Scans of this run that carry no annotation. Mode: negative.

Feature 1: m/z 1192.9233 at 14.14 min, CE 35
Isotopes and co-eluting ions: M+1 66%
113.088 | 7
123.858 | 7
267.772 | 11
276.251 | 10
285.081 | 11
366.135 | 11
615.290 | 12
725.883 | 13
872.229 | 12
998.794 | 16
1014.822 | 92
1035.152 | 13
1056.868 | 100

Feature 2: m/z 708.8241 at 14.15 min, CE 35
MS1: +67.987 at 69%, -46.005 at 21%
105.019 | 33
164.927 | 73
171.056 | 40
174.956 | 100
232.915 | 49
242.944 | 46
368.889 | 50
558.169 | 42

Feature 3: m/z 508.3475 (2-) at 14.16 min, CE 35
123.733 | 4
168.919 | 5
173.400 | 12
173.409 | 30
174.955 | 50
190.979 | 4
224.735 | 4
224.951 | 4
233.245 | 5
234.638 | 5
257.993 | 4
265.440 | 5
271.271 | 4
304.912 | 100
372.899 | 10
596.530 | 5
717.314 | 5
804.435 | 5

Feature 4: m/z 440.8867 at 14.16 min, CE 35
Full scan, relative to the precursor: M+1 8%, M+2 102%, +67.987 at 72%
87.035 | 8
146.960 | 31
154.843 | 9
157.990 | 8
174.955 | 100
180.019 | 8
304.912 | 80
305.182 | 8
313.302 | 9
397.050 | 7
417.665 | 7

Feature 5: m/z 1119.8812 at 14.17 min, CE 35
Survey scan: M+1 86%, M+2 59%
120.122 | 4
145.006 | 4
209.193 | 5
277.165 | 5
404.187 | 5
481.775 | 6
489.469 | 6
658.956 | 6
941.777 | 12
942.783 | 100
1056.873 | 11

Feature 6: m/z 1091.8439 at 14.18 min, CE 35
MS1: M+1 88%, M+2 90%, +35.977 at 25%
106.047 | 50
115.033 | 52
115.069 | 44
123.969 | 58
197.154 | 64
209.894 | 63
305.726 | 71
307.033 | 72
356.051 | 72
562.622 | 70
684.616 | 70
829.436 | 93
919.473 | 79
954.389 | 100

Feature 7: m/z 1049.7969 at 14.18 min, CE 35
105.138 | 51
106.002 | 61
276.039 | 89
404.170 | 100
651.363 | 100

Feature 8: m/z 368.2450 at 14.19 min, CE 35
78.918 | 51
140.046 | 51
169.936 | 45
199.045 | 57
224.077 | 52
263.713 | 49
296.097 | 100
324.093 | 86
339.039 | 42

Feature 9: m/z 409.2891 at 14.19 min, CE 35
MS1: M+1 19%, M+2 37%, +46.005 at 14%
78.008 | 83
88.926 | 79
92.976 | 81
96.059 | 76
147.195 | 75
150.871 | 86
233.799 | 100
241.074 | 87
397.828 | 75

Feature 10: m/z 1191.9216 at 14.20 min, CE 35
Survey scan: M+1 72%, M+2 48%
163.822 | 11
312.690 | 11
385.913 | 15
503.763 | 12
756.878 | 13
940.992 | 16
997.793 | 20
1013.819 | 100
1025.814 | 15
1055.867 | 89

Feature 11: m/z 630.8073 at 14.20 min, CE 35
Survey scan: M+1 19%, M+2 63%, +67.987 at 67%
106.063 | 38
154.897 | 60
162.052 | 32
164.926 | 100
168.994 | 33
174.955 | 39
203.230 | 35
222.885 | 39
232.913 | 48
239.052 | 35
290.872 | 35
316.357 | 35

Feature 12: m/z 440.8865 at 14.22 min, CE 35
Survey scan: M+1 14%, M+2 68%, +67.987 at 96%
97.927 | 6
146.960 | 34
168.834 | 7
174.955 | 100
304.912 | 68
356.036 | 7

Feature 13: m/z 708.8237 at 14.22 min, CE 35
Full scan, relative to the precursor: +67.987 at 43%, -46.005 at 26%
164.927 | 63
174.956 | 100
198.929 | 43
232.915 | 65
261.184 | 46
299.959 | 47
300.902 | 54
351.143 | 50
368.889 | 72
488.486 | 50
681.932 | 54
699.945 | 50

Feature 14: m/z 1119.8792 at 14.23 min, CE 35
108.057 | 4
147.080 | 4
150.045 | 3
160.015 | 4
229.087 | 4
271.810 | 4
311.374 | 4
450.988 | 5
462.543 | 5
532.140 | 4
540.415 | 4
611.695 | 4
688.449 | 5
923.775 | 6
941.780 | 100
962.172 | 5
1055.867 | 11
1082.175 | 5

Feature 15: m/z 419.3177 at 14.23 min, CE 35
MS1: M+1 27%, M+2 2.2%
89.024 | 44
97.012 | 24
164.926 | 34
174.954 | 25
211.203 | 27
226.809 | 23
357.281 | 100

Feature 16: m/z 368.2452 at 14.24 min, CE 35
62.942 | 21
77.020 | 25
78.086 | 20
81.067 | 23
97.096 | 23
171.048 | 20
224.076 | 52
324.091 | 100

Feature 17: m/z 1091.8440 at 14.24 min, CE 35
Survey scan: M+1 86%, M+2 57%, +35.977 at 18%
106.058 | 70
130.930 | 55
158.093 | 69
214.173 | 86
238.832 | 77
266.985 | 88
388.770 | 85
538.957 | 100
675.773 | 96
716.842 | 88
1072.645 | 97

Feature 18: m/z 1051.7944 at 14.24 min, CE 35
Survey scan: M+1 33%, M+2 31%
114.118 | 59
116.879 | 83
118.052 | 63
124.946 | 61
156.900 | 75
223.746 | 74
230.787 | 78
242.240 | 84
289.347 | 88
362.229 | 89
632.799 | 92
834.495 | 100

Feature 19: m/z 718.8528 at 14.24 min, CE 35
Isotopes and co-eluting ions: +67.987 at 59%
85.982 | 20
93.989 | 20
133.870 | 19
147.118 | 22
164.899 | 20
174.956 | 100
234.938 | 20
242.943 | 36
310.930 | 45
373.436 | 21
374.741 | 23
378.918 | 34
469.860 | 25
656.234 | 26
672.361 | 48

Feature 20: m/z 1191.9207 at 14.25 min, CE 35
160.970 | 13
207.066 | 12
257.818 | 13
846.502 | 21
998.791 | 22
1013.819 | 17
1014.824 | 79
1026.817 | 19
1056.867 | 100

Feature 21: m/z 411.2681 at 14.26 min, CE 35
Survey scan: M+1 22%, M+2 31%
64.084 | 36
78.918 | 100
88.107 | 30
97.050 | 35
106.058 | 42
149.980 | 35
182.985 | 35
193.843 | 33
265.716 | 44
275.131 | 35
316.702 | 32
385.816 | 33

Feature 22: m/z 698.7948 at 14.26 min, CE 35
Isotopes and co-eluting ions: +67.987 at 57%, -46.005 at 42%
82.102 | 85
85.110 | 86
86.877 | 87
91.127 | 80
100.013 | 81
164.927 | 100
500.427 | 85
623.943 | 87

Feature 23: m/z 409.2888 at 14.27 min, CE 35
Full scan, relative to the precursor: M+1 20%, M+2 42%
72.785 | 14
86.271 | 14
92.179 | 15
96.706 | 14
103.589 | 15
104.098 | 16
111.730 | 15
121.649 | 16
173.403 | 100
173.412 | 29
233.460 | 16
283.910 | 16

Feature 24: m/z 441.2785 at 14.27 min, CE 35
70.903 | 8
146.960 | 49
174.955 | 100
185.148 | 8
251.922 | 9
259.110 | 9
278.981 | 8
304.912 | 93

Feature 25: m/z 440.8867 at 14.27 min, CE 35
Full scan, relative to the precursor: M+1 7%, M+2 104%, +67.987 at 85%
106.144 | 7
146.960 | 33
174.955 | 100
184.862 | 7
304.912 | 74

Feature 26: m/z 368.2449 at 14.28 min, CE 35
114.881 | 38
213.775 | 32
220.969 | 35
224.076 | 75
281.247 | 33
289.781 | 33
296.096 | 80
324.093 | 100

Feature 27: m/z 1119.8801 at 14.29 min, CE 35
116.141 | 3
137.898 | 4
142.812 | 4
163.008 | 4
168.795 | 5
211.230 | 6
259.206 | 5
429.268 | 5
877.949 | 6
941.783 | 13
942.782 | 100
1056.872 | 9

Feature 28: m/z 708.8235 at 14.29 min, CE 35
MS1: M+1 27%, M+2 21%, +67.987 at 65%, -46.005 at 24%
86.123 | 36
107.029 | 39
164.927 | 100
167.061 | 39
174.956 | 94
232.915 | 60
236.011 | 49
242.943 | 57
284.846 | 45
295.202 | 50
368.890 | 92
378.052 | 43
615.290 | 46

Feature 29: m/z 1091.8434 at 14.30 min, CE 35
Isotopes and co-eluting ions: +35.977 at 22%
106.082 | 63
110.892 | 58
151.944 | 64
241.739 | 81
241.818 | 81
286.351 | 100
345.214 | 96
648.913 | 84

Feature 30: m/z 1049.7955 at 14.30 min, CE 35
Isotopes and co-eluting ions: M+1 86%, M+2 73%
106.067 | 42
114.922 | 50
134.007 | 63
198.825 | 80
718.686 | 89
742.975 | 87
782.226 | 88
948.804 | 98
967.418 | 100

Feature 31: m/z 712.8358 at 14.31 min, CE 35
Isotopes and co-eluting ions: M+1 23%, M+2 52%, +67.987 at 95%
89.928 | 18
89.965 | 18
174.956 | 64
198.813 | 22
243.174 | 19
244.004 | 16
304.915 | 100
508.874 | 20

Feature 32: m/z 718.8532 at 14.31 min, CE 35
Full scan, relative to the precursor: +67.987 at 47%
91.900 | 21
97.960 | 20
106.019 | 19
106.023 | 23
115.856 | 20
174.956 | 100
242.944 | 26
298.361 | 21
378.918 | 41
412.722 | 21
498.663 | 27
672.361 | 28

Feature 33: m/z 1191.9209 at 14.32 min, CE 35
125.011 | 6
132.175 | 7
143.853 | 7
145.013 | 8
150.003 | 9
179.914 | 8
244.160 | 10
282.731 | 9
314.040 | 10
385.694 | 10
385.725 | 11
645.056 | 12
756.186 | 11
800.794 | 12
1013.820 | 100
1055.867 | 84

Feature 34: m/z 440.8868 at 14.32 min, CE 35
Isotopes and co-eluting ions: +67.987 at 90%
67.994 | 6
137.118 | 6
146.960 | 39
174.955 | 100
187.013 | 6
304.912 | 83
311.691 | 7

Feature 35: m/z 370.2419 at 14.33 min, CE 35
68.995 | 100
101.030 | 50
101.974 | 53
112.985 | 84
155.803 | 58
232.060 | 57
305.316 | 56
307.321 | 60
352.326 | 56

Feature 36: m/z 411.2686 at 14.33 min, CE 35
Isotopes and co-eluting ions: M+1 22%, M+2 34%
78.918 | 100
108.978 | 33
111.143 | 37
136.849 | 34
395.693 | 36

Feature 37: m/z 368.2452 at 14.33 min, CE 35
152.078 | 29
160.123 | 27
224.076 | 71
236.007 | 30
245.003 | 30
296.096 | 69
324.092 | 100
362.353 | 34

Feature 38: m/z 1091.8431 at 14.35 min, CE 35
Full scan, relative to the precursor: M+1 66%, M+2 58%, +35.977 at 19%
103.097 | 56
103.101 | 48
129.045 | 59
130.866 | 66
139.875 | 69
159.959 | 76
174.218 | 86
226.153 | 86
294.832 | 83
342.974 | 87
349.185 | 100
531.606 | 95
814.997 | 99
891.958 | 92

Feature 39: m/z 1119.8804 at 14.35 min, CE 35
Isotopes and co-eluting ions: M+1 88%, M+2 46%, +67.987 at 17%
111.072 | 3
141.057 | 3
145.983 | 4
147.189 | 4
202.124 | 4
246.233 | 4
468.991 | 5
941.780 | 100
1055.871 | 12

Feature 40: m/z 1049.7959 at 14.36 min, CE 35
106.075 | 49
109.915 | 47
111.107 | 45
123.016 | 58
129.825 | 62
244.846 | 77
613.246 | 88
875.672 | 100

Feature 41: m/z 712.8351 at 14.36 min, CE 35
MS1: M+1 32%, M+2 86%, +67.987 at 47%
88.090 | 19
146.961 | 19
169.121 | 16
174.956 | 60
208.967 | 16
304.914 | 100
471.754 | 17
567.500 | 27
575.818 | 19
670.574 | 24

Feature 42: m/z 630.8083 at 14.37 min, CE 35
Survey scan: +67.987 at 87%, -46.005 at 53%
77.087 | 35
93.978 | 35
164.926 | 100
174.955 | 56
245.112 | 38
290.166 | 48
290.873 | 43
321.662 | 41
375.994 | 38
418.671 | 38
496.039 | 39
545.114 | 39

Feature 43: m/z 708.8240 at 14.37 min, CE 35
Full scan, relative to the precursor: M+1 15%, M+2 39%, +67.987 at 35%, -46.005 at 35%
82.982 | 37
92.928 | 41
164.927 | 98
174.956 | 100
214.150 | 48
300.903 | 49
368.374 | 43
368.889 | 58
428.476 | 45
430.785 | 57
472.384 | 46
516.076 | 41
556.396 | 40
599.164 | 58

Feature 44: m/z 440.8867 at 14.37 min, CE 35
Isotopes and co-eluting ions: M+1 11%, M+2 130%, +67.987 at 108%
73.020 | 6
76.023 | 6
81.905 | 6
143.947 | 7
146.960 | 28
174.955 | 100
238.239 | 8
304.912 | 87
361.123 | 7

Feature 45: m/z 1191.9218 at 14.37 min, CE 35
233.945 | 12
249.193 | 13
282.755 | 13
335.267 | 13
496.020 | 14
498.168 | 16
503.119 | 14
661.763 | 16
787.303 | 19
885.428 | 15
998.792 | 17
1014.819 | 61
1056.867 | 100
1090.155 | 17

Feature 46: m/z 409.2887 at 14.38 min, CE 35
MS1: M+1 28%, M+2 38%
86.992 | 72
170.972 | 81
223.883 | 81
234.213 | 79
331.357 | 93
360.164 | 100

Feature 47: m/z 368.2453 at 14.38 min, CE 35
78.902 | 31
102.095 | 35
106.088 | 32
118.011 | 32
148.925 | 28
224.076 | 58
296.096 | 36
324.092 | 100

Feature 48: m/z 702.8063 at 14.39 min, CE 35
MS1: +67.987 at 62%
93.391 | 7
102.789 | 8
118.242 | 8
123.725 | 7
173.408 | 100
174.956 | 15
270.517 | 8
294.885 | 9
304.914 | 17
484.601 | 9

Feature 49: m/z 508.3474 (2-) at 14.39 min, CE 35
151.796 | 5
173.405 | 48
174.955 | 58
215.323 | 5
217.562 | 6
249.456 | 5
271.479 | 6
271.495 | 6
304.912 | 100
328.105 | 5
330.166 | 6
372.899 | 8
449.582 | 7
458.151 | 6
841.944 | 6
866.853 | 6
869.633 | 6
947.053 | 6

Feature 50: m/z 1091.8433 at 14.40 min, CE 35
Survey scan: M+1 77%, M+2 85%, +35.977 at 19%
104.118 | 46
304.208 | 69
320.334 | 89
325.851 | 73
332.141 | 72
475.043 | 80
505.710 | 77
551.140 | 100

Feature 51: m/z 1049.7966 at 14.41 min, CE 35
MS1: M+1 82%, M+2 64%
152.108 | 68
169.202 | 64
197.107 | 70
218.008 | 73
267.117 | 92
294.222 | 75
337.289 | 78
387.874 | 100

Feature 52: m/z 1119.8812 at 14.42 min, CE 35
198.199 | 5
199.155 | 6
247.162 | 6
404.704 | 6
439.410 | 6
579.891 | 6
603.866 | 6
623.870 | 6
941.778 | 13
942.783 | 100
1056.872 | 15

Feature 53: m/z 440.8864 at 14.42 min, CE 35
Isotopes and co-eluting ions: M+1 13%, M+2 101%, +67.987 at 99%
130.858 | 8
146.960 | 37
147.949 | 7
174.955 | 100
304.912 | 86
343.405 | 7

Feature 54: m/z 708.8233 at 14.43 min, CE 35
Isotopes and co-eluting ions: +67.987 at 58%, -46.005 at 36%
164.927 | 62
174.956 | 100
175.160 | 33
232.914 | 59
242.944 | 37
300.902 | 53
308.744 | 35
356.091 | 38
368.890 | 59
378.919 | 41
681.053 | 48

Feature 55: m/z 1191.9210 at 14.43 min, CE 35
148.971 | 9
307.864 | 10
495.769 | 14
1004.971 | 13
1014.821 | 100
1056.868 | 77

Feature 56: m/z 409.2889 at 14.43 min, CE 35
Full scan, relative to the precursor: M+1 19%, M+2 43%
77.107 | 13
82.781 | 13
93.267 | 14
93.296 | 14
101.811 | 15
107.397 | 15
107.763 | 14
109.501 | 16
114.412 | 15
117.355 | 14
125.203 | 15
131.747 | 14
155.434 | 15
171.286 | 17
173.408 | 100
213.844 | 14
255.603 | 14
267.608 | 15

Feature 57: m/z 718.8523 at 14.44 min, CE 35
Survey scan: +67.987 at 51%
118.843 | 24
174.949 | 27
174.956 | 100
214.206 | 27
242.944 | 63
249.959 | 25
283.934 | 24
300.155 | 22
310.931 | 28
388.718 | 24
496.563 | 25
524.757 | 25
568.899 | 24
612.659 | 27
672.357 | 30

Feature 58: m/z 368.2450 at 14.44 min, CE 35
61.002 | 26
114.951 | 32
118.149 | 32
133.002 | 26
192.147 | 25
224.076 | 77
287.074 | 26
296.095 | 37
324.091 | 100

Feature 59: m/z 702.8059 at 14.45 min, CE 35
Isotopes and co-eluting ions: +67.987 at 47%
108.087 | 43
164.928 | 51
174.956 | 96
238.064 | 41
294.884 | 81
304.914 | 100
314.688 | 47
519.199 | 40
616.924 | 38

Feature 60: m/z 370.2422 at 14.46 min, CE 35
68.995 | 53
112.985 | 100
212.220 | 46
216.007 | 44
217.789 | 42
276.141 | 42
280.928 | 42
327.768 | 44
359.123 | 42

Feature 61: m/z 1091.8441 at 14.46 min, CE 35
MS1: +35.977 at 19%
109.896 | 48
113.866 | 53
122.893 | 52
134.823 | 72
223.117 | 78
318.914 | 85
343.407 | 76
442.176 | 84
527.018 | 88
946.794 | 100
1010.191 | 100

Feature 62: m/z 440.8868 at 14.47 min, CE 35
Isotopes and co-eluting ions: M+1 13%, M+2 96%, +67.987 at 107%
99.949 | 6
102.944 | 7
130.932 | 7
146.960 | 32
173.987 | 7
174.955 | 100
290.314 | 8
304.913 | 77

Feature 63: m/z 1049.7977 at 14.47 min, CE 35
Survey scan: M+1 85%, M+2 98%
135.131 | 69
163.182 | 65
204.161 | 75
332.284 | 90
343.170 | 92
508.092 | 100
550.037 | 91

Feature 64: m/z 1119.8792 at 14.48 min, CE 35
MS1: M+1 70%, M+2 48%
111.143 | 2
131.959 | 3
133.862 | 3
136.859 | 3
148.913 | 3
244.791 | 4
419.436 | 4
535.760 | 5
941.780 | 100
1046.403 | 4
1065.456 | 5

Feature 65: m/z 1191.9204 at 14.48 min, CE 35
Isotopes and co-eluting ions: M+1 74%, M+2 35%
160.120 | 10
226.226 | 10
239.107 | 11
292.181 | 13
348.933 | 12
463.756 | 15
548.242 | 13
596.805 | 14
625.585 | 13
692.578 | 14
780.365 | 12
1013.819 | 100
1055.866 | 94

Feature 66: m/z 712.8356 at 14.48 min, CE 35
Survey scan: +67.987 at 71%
81.015 | 20
94.987 | 19
115.140 | 17
118.995 | 17
174.956 | 53
304.915 | 100
344.199 | 18
372.902 | 21
440.888 | 30
484.232 | 17

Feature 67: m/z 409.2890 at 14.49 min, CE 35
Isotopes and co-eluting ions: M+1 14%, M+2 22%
66.019 | 79
77.972 | 83
147.836 | 84
249.070 | 84
252.143 | 84
253.304 | 100
378.746 | 84

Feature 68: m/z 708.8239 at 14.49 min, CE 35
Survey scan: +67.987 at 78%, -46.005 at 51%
106.081 | 47
149.818 | 41
156.010 | 37
164.927 | 100
174.956 | 91
189.125 | 46
232.915 | 44
368.891 | 81
407.069 | 38
456.082 | 46
639.116 | 41

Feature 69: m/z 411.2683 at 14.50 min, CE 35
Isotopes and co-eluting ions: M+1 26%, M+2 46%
78.918 | 100
113.988 | 37
130.964 | 33
159.832 | 28

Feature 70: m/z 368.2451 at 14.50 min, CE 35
124.956 | 37
156.999 | 38
224.075 | 66
256.996 | 39
296.098 | 88
324.092 | 100

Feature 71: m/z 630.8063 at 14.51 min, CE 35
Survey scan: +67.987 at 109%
102.939 | 32
103.041 | 31
164.926 | 100
174.955 | 35
232.913 | 52
304.139 | 34
362.074 | 33
424.087 | 39
434.256 | 34

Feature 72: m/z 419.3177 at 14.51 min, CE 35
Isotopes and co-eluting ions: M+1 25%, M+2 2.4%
89.024 | 55
148.955 | 31
177.995 | 28
201.946 | 27
223.272 | 31
274.335 | 30
357.281 | 100

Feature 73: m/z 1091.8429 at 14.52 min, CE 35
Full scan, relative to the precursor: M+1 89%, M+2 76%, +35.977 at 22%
106.046 | 58
119.153 | 53
121.086 | 51
139.088 | 57
141.142 | 69
144.000 | 69
152.899 | 71
152.930 | 68
163.132 | 69
170.075 | 62
198.161 | 63
204.802 | 67
427.107 | 90
671.431 | 82
750.557 | 96
982.432 | 100

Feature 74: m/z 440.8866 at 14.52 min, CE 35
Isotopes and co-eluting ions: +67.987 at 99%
146.960 | 38
174.955 | 100
223.158 | 8
304.912 | 97
424.066 | 8

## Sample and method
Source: Homo sapiens
Instrument: Obitrap ID-X Tribrid
Decomposition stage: Fresh
Time: 2-10 days (fresh, pre-placement)
Method: HILIC, negative ESI, metabolomics
Material: tibial bone
Clinical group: deceased body donor
Dataset: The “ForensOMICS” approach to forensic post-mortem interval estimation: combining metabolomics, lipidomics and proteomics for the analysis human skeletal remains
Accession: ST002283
